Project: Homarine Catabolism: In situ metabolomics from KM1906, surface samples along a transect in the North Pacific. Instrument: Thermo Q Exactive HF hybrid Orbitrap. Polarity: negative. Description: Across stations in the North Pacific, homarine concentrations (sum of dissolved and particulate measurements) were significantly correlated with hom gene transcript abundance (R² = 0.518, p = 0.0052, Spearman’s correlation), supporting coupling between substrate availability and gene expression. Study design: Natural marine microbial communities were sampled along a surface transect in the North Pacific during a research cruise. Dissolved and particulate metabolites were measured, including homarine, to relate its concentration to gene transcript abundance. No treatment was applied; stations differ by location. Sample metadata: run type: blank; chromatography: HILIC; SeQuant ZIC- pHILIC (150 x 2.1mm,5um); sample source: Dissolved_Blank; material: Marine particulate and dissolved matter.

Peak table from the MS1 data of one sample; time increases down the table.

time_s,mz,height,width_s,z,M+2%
1234,313.932,7.2e4,30,-,-
1234,139.050,6.8e4,16,-,-
1234,132.020,6.3e4,9,-,-
1235,161.046,1.1e5,23,-,-
1235,96.984,1.0e5,21,-,-
1235,224.916,6.3e4,8,-,-
1236,66.009,2.7e5,12,-,-
1236,116.024,1.1e5,21,-,-
1236,244.906,8.9e4,45,-,-
1236,137.046,6.3e4,5,-,-
1236,220.936,5.2e4,9,-,-
1236,82.040,2.0e5,24,-,-
1236,212.240,1.1e5,12,-,-
1236,120.971,6.3e4,13,-,-
1236,87.019,5.5e4,8,-,-
1236,228.051,5.2e4,8,-,-
1237,122.035,3.4e5,4,-,-
1237,95.024,2.4e5,33,-,-
1237,123.019,9.8e4,22,-,-
1237,256.237,7.0e4,11,-,-
1237,215.082,5.3e4,11,-,-
1237,124.040,5.1e4,13,-,-
1237,135.067,5.0e4,8,-,-
1238,227.046,9.4e4,84,-,-
1239,414.846,7.9e4,61,-,-
1239,276.932,5.3e4,9,-,-
1240,96.959,1.3e5,80,-,-
1240,198.954,6.5e4,53,-,-
1240,117.019,6.1e4,7,-,-
1240,78.966,5.9e4,12,-,-
1241,200.986,5.4e4,8,-,-
1241,146.097,4.8e4,7,-,-
1242,101.023,1.3e5,37,-,-
1242,233.924,6.2e4,6,-,-
1242,151.039,4.2e4,6,-,-
1243,211.912,2.2e5,8,-,-
1243,61.037,6.8e4,27,-,-
1243,260.874,6.4e4,7,-,-
1243,174.962,5.7e4,11,-,-
1244,358.881,7.2e4,21,-,-
1244,178.934,6.1e4,15,-,-
1244,272.884,4.9e4,6,-,-
1245,173.083,1.3e5,9,-,-
1245,78.958,9.1e4,37,-,-
1245,102.055,6.7e4,45,-,-
1246,116.024,9.7e4,7,-,-
1246,283.630,7.0e4,10,-,-
1246,156.056,5.8e4,9,-,-
1247,107.024,3.4e5,13,-,-
1247,81.045,3.4e5,5,-,-
1247,86.024,3.2e5,6,-,-
1247,131.036,3.2e5,7,-,-
1247,108.019,2.7e5,12,-,-
1247,82.040,2.7e5,6,-,-
1247,124.051,2.7e5,13,-,-
1247,65.997,2.7e5,6,-,-
1247,110.035,2.6e5,12,-,-
1247,97.040,2.6e5,5,-,-
1247,125.035,2.6e5,6,-,-
1247,111.055,2.5e5,5,-,-
1247,121.040,2.4e5,14,-,-
1247,98.024,2.4e5,16,-,-
1247,149.046,2.2e5,11,-,-
1247,93.008,2.1e5,15,-,-
1247,99.019,2.0e5,6,-,-
1247,164.046,1.8e5,9,-,-
1247,152.046,1.8e5,8,-,-
1247,138.066,1.7e5,20,-,-
1247,67.029,1.7e5,6,-,-
1247,113.035,1.7e5,10,-,-
1247,69.008,1.6e5,12,-,-
1247,173.046,1.5e5,17,-,-
1247,114.019,1.5e5,13,-,-
1247,139.050,1.4e5,5,-,-
1247,150.030,1.3e5,9,-,-
1247,138.030,1.3e5,6,-,-
1247,98.035,1.3e5,6,-,-
1247,96.008,1.2e5,46,-,-
1247,84.019,1.2e5,19,-,-
1247,151.062,1.2e5,8,-,-
1247,179.057,1.1e5,15,-,-
1247,165.078,1.0e5,10,-,-
1247,72.992,9.2e4,13,-,-
1247,135.030,9.1e4,13,-,-
1247,172.062,8.4e4,32,-,-
1247,135.035,8.2e4,63,-,-
1247,96.056,7.8e4,24,-,-
1247,201.078,7.4e4,7,-,-
1247,87.019,7.3e4,17,-,-
1247,178.062,6.9e4,8,-,-
1247,161.083,6.2e4,10,-,-
1247,108.056,5.9e4,17,-,-
1247,204.088,4.3e4,8,-,-
1248,105.045,3.1e5,8,-,-
1248,157.051,2.6e5,7,-,-
1248,171.067,2.3e5,7,-,-
1248,133.051,2.2e5,26,-,-
1248,118.040,2.2e5,20,-,-
1248,159.067,2.2e5,11,-,-
1248,177.078,1.5e5,13,-,-
1248,119.024,1.3e5,8,-,-
1248,212.018,1.1e5,11,-,-
1248,144.056,9.3e4,11,-,-
1248,133.040,9.1e4,6,-,-
1248,183.067,6.6e4,7,-,-
1248,151.051,6.5e4,13,-,-
1248,185.083,6.5e4,7,-,-
1248,174.067,6.1e4,11,-,-
1248,132.019,5.6e4,13,-,-
1249,147.067,1.5e5,24,-,-
1249,198.078,1.2e5,15,-,-
1249,89.013,1.0e5,8,-,-
1249,146.072,9.9e4,29,-,-
1249,322.886,5.9e4,6,-,-
1250,117.018,5.4e4,8,-,-
1251,237.125,6.1e4,7,-,-
1251,100.003,6.0e4,11,-,-
1251,112.998,5.4e4,6,-,-
1251,228.051,5.2e4,7,-,-
1252,77.968,3.9e4,6,-,-
1253,115.039,1.4e5,168,-,-
1253,256.237,9.1e4,31,-,-
1253,254.920,6.5e4,8,-,-
1253,61.037,5.0e4,10,-,-
1253,137.046,3.9e4,5,-,-
1254,313.931,7.1e4,18,-,-
1254,272.922,6.9e4,15,-,-
1254,233.924,6.8e4,8,-,-
1254,140.977,6.6e4,8,-,-
1255,191.057,6.4e4,22,-,-
1255,193.073,5.5e4,6,-,-
1255,154.062,4.8e4,5,-,-
1257,244.906,8.5e4,12,-,-
1257,314.887,8.5e4,119,-,-
1257,398.874,6.3e4,9,-,-
1258,157.011,7.9e4,23,-,-
1259,328.926,1.1e5,109,-,-
1259,118.941,7.7e4,29,-,-
1259,61.027,6.3e4,16,-,-
1260,61.018,3.4e5,9,-,-
1260,87.008,1.1e5,5,-,-
1260,146.097,6.1e4,8,-,-
1261,62.970,6.8e4,8,-,-
1261,91.980,5.8e4,13,-,-
1261,222.926,5.1e4,8,-,-
1262,76.987,7.0e4,9,-,-
1262,224.916,6.8e4,13,-,-
1262,212.235,2.9e5,8,-,-
1262,146.072,1.0e5,16,-,-
1262,216.089,8.4e4,20,-,-
1262,143.071,8.3e4,43,-,-
1262,61.970,7.0e4,9,-,-
1262,354.879,6.2e4,11,-,-
1262,156.056,5.4e4,11,-,-
1262,119.061,5.0e4,12,-,-
1263,276.932,6.2e4,13,-,-
1264,61.001,3.2e5,7,-,-
1265,254.920,5.0e4,6,-,-
1265,174.067,4.7e4,8,-,-
1266,272.884,6.5e4,9,-,-
1266,154.062,4.2e4,7,-,-
1268,93.000,4.9e4,12,-,-
1270,101.060,2.4e5,101,-,-
1270,198.078,8.9e4,5,-,-
1270,171.139,8.8e4,35,-,-
1270,74.993,8.2e4,20,-,-
1271,61.036,6.7e4,11,-,-
1271,120.971,5.9e4,27,-,-
1271,138.030,5.6e4,7,-,-
1271,112.998,5.2e4,8,-,-
1272,156.908,1.5e5,23,-,-
1272,72.992,6.7e4,12,-,-
1273,123.997,4.0e4,7,-,-
1274,144.975,2.1e5,82,-,-
1274,61.027,6.1e4,9,-,-
1274,195.906,5.8e4,11,-,-
1275,71.013,5.4e4,10,-,-
1276,224.916,5.5e4,12,-,-
1276,292.892,5.5e4,28,-,-
1276,160.909,5.3e4,21,-,-
1276,254.920,7.9e4,7,-,-
1276,117.018,7.6e4,22,-,-
1276,313.931,7.4e4,12,-,-
1276,61.037,6.6e4,18,-,-
1276,215.083,4.7e4,5,-,-
1277,117.928,7.0e4,38,-,-
1278,125.035,3.4e5,4,-,-
1278,123.055,3.4e5,4,-,-
1278,65.997,3.3e5,5,-,-
1278,175.062,3.2e5,5,-,-
1278,111.055,3.0e5,4,-,-
1278,97.040,2.9e5,6,-,-
1278,138.066,2.4e5,8,-,-
1278,82.040,2.4e5,5,-,-
1278,111.019,2.3e5,5,-,-
1278,149.046,2.1e5,12,-,-
1278,140.046,1.7e5,4,-,-
1278,113.035,1.6e5,5,-,-
1278,164.046,1.6e5,11,-,-
1278,134.072,1.4e5,9,-,-
1278,123.019,1.2e5,28,-,-
1278,212.240,1.1e5,13,-,-
1278,190.073,9.6e4,15,-,-
1278,108.056,9.1e4,15,-,-
1278,158.908,4.8e4,13,-,-
1279,212.018,1.4e5,36,-,-
1279,174.962,6.1e4,11,-,-
1280,61.037,7.2e4,8,-,-
1282,77.968,5.3e4,14,-,-
1282,172.007,3.6e4,7,-,-
1283,87.044,2.6e5,105,-,-
1284,189.078,2.4e5,10,-,-
1284,151.051,7.9e4,12,-,-
1284,200.094,7.0e4,8,-,-
1284,142.040,5.6e4,6,-,-
1286,160.051,1.3e5,9,-,-
1286,193.073,8.0e4,7,-,-
1287,157.051,2.4e5,11,-,-
1287,90.009,2.3e5,4,-,-
1287,93.008,2.0e5,10,-,-
1287,227.058,1.7e5,36,-,-
1287,146.035,1.4e5,8,-,-
1287,76.987,1.3e5,10,-,-
1287,202.073,1.3e5,10,-,-
1287,201.078,1.0e5,26,-,-
1287,188.057,9.4e4,17,-,-
1287,76.003,8.6e4,6,-,-
1287,164.082,7.5e4,15,-,-
1287,171.139,7.2e4,8,-,-
1287,205.073,6.9e4,10,-,-
1287,179.057,6.8e4,9,-,-
1287,110.024,6.4e4,6,-,-
1287,108.039,6.2e4,10,-,-
1287,157.086,4.6e4,6,-,-
1288,160.062,6.6e4,6,-,-
1289,233.924,4.7e4,5,-,-
1289,111.055,2.9e5,7,-,-
1289,84.019,1.4e5,26,-,-
1289,166.062,1.3e5,11,-,-
1289,127.050,1.2e5,8,-,-
1289,139.051,1.1e5,11,-,-
1289,108.056,1.1e5,6,-,-
1289,61.036,7.3e4,18,-,-
1289,119.061,4.7e4,7,-,-
1290,137.035,1.8e5,10,-,-
1290,212.132,1.3e5,52,-,-
1290,144.056,1.2e5,11,-,-
1290,216.089,9.1e4,14,-,-
1290,138.030,8.4e4,30,-,-
1290,172.970,8.1e4,14,-,-
1290,215.082,6.0e4,7,-,-
1290,140.977,5.6e4,31,-,-
1290,146.024,4.0e4,9,-,-
1291,135.035,6.6e4,42,-,-
1293,118.941,7.8e4,12,-,-
1294,157.011,1.0e5,23,-,-
1294,254.920,8.0e4,12,-,-
1294,158.944,5.8e4,7,-,-
1294,165.041,4.9e4,4,-,-
1295,414.846,9.0e4,32,-,-
1295,100.039,7.1e4,60,-,-
1296,196.935,8.1e4,104,-,-
1296,182.964,5.0e4,7,-,-
1296,174.067,4.5e4,14,-,-
1297,193.073,8.1e4,11,-,-
1297,204.089,5.3e4,16,-,-
1298,98.024,2.5e5,29,-,-
1298,69.008,1.6e5,6,-,-
1298,76.987,1.1e5,9,-,-
1298,127.050,9.5e4,21,-,-
1298,98.035,8.0e4,10,-,-
1298,124.001,6.2e4,22,-,-
1298,141.030,5.2e4,7,-,-
1298,151.051,5.0e4,11,-,-
1299,187.062,1.4e5,7,-,-
1299,119.024,1.2e5,14,-,-
1299,172.062,9.8e4,8,-,-
1299,110.043,9.1e4,30,-,-
1299,191.057,8.9e4,25,-,-
1299,151.062,7.1e4,9,-,-
1299,179.057,7.0e4,6,-,-
1299,314.887,6.8e4,28,-,-
1299,184.063,5.5e4,10,-,-
1300,78.958,1.0e5,31,-,-
1300,320.896,7.3e4,23,-,-
1300,283.630,6.9e4,9,-,-
1300,256.237,6.7e4,13,-,-
1300,235.122,6.3e4,12,-,-
1301,96.056,7.1e4,7,-,-
1301,322.887,6.5e4,12,-,-
1301,72.992,6.3e4,11,-,-
1301,376.860,4.4e4,12,-,-
1302,110.024,6.3e4,9,-,-
1302,108.056,5.0e4,15,-,-
1302,191.093,5.0e4,5,-,-
1302,161.083,4.8e4,7,-,-
1302,227.045,7.8e4,15,-,-
1302,146.097,6.5e4,49,-,-
1303,171.139,1.1e5,13,-,-
1303,129.055,9.4e4,24,-,-
1304,75.008,3.4e5,78,-,-
1304,96.984,9.0e4,13,-,-
1304,120.019,7.0e4,18,-,-
1306,61.003,1.2e5,10,-,-
1307,72.008,7.3e4,73,-,-
1308,212.017,1.1e5,26,-,-
1309,61.036,1.0e5,9,-,-
1309,115.003,4.4e4,4,-,-
1309,118.941,3.5e4,6,-,-
1310,82.029,2.8e5,19,-,-
1310,143.071,5.1e4,31,-,-
1311,170.027,5.0e4,8,-,-
1311,165.019,4.9e4,6,-,-
1312,143.107,2.3e5,45,-,-
1313,256.237,5.8e4,11,-,-
1314,129.030,6.9e4,23,-,-
1314,137.046,4.8e4,6,-,-
1314,216.077,4.0e4,8,-,-
1316,96.056,6.6e4,12,-,-
1316,354.879,6.5e4,11,-,-
1316,131.036,2.0e5,6,-,-
1316,90.009,1.6e5,4,-,-
